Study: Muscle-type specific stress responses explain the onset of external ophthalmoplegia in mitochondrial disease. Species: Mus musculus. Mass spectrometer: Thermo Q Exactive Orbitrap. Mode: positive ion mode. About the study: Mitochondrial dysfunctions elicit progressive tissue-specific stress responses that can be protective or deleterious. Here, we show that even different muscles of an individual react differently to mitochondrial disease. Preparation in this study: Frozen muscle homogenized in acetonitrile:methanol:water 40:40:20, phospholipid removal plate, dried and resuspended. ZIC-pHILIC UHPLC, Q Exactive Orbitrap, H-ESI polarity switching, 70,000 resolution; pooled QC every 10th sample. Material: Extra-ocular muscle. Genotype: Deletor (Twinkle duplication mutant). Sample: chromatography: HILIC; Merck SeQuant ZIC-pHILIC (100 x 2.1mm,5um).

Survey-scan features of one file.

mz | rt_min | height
253.180 | 2.37 | 1.3e6
286.238 | 2.37 | 9.0e5
422.348 | 2.37 | 8.4e5
272.222 | 2.37 | 8.4e5
442.338 | 2.37 | 7.1e5
286.274 | 2.37 | 6.5e5
339.217 | 2.37 | 6.5e5
267.232 | 2.37 | 6.4e5
337.201 | 2.37 | 6.0e5
320.222 | 2.37 | 5.4e5
269.248 | 2.37 | 4.9e5
273.206 | 2.37 | 4.8e5
458.311 | 2.37 | 4.2e5
334.311 | 2.37 | 3.9e5
476.322 | 2.37 | 3.2e5
301.201 | 2.37 | 3.0e5
362.291 | 2.39 | 1.9e6
368.264 | 2.39 | 1.3e6
281.211 | 2.39 | 1.0e6
219.174 | 2.39 | 1.0e6
251.200 | 2.39 | 9.3e5
320.207 | 2.39 | 9.0e5
341.232 | 2.39 | 8.7e5
343.248 | 2.39 | 8.5e5
279.160 | 2.39 | 8.4e5
321.206 | 2.39 | 7.9e5
325.139 | 2.39 | 7.9e5
308.222 | 2.39 | 7.6e5
255.232 | 2.39 | 7.2e5
331.204 | 2.39 | 7.2e5
295.190 | 2.39 | 7.1e5
340.248 | 2.39 | 7.0e5
330.227 | 2.39 | 6.9e5
347.279 | 2.39 | 6.6e5
307.190 | 2.39 | 6.4e5
300.217 | 2.39 | 6.4e5
265.253 | 2.39 | 5.7e5
404.264 | 2.39 | 5.7e5
376.269 | 2.39 | 5.5e5
324.290 | 2.39 | 5.3e5
249.185 | 2.39 | 5.3e5
265.216 | 2.39 | 5.2e5
329.280 | 2.39 | 4.9e5
399.322 | 2.39 | 4.8e5
287.109 | 2.39 | 4.6e5
299.185 | 2.39 | 4.4e5
270.215 | 2.39 | 4.3e5
344.207 | 2.39 | 4.3e5
342.227 | 2.39 | 4.3e5
357.311 | 2.39 | 4.2e5
403.305 | 2.39 | 3.8e5
263.164 | 2.39 | 3.8e5
308.207 | 2.39 | 3.7e5
179.143 | 2.39 | 3.7e5
308.295 | 2.39 | 3.7e5
388.269 | 2.39 | 3.5e5
440.300 | 2.39 | 3.4e5
332.316 | 2.39 | 3.4e5
267.268 | 2.39 | 3.3e5
348.202 | 2.40 | 2.0e6
243.159 | 2.40 | 1.9e6
310.222 | 2.40 | 1.9e6
280.263 | 2.40 | 1.7e6
334.251 | 2.40 | 1.4e6
293.197 | 2.40 | 1.4e6
255.195 | 2.40 | 1.2e6
372.347 | 2.40 | 1.0e6
306.191 | 2.40 | 1.0e6
304.212 | 2.40 | 9.9e5
272.186 | 2.40 | 9.7e5
298.274 | 2.40 | 9.7e5
304.248 | 2.40 | 9.0e5
283.190 | 2.40 | 8.4e5
215.164 | 2.40 | 8.2e5
318.228 | 2.40 | 7.6e5
269.175 | 2.40 | 7.6e5
338.232 | 2.40 | 7.3e5
404.228 | 2.40 | 7.2e5
460.327 | 2.40 | 7.0e5
423.274 | 2.40 | 6.9e5
524.299 | 2.40 | 6.9e5
235.169 | 2.40 | 5.8e5
336.217 | 2.40 | 5.8e5
327.216 | 2.40 | 5.6e5
239.200 | 2.40 | 5.5e5
305.211 | 2.40 | 5.4e5
353.232 | 2.40 | 4.8e5
262.201 | 2.40 | 4.8e5
362.217 | 2.40 | 4.7e5
241.216 | 2.40 | 4.6e5
390.248 | 2.40 | 4.5e5
463.345 | 2.40 | 4.4e5
348.238 | 2.40 | 4.3e5
287.185 | 2.40 | 4.2e5
376.233 | 2.40 | 4.1e5
336.248 | 2.40 | 4.1e5
280.104 | 2.40 | 4.1e5
439.269 | 2.40 | 3.9e5
359.243 | 2.40 | 3.9e5
314.233 | 2.40 | 3.9e5
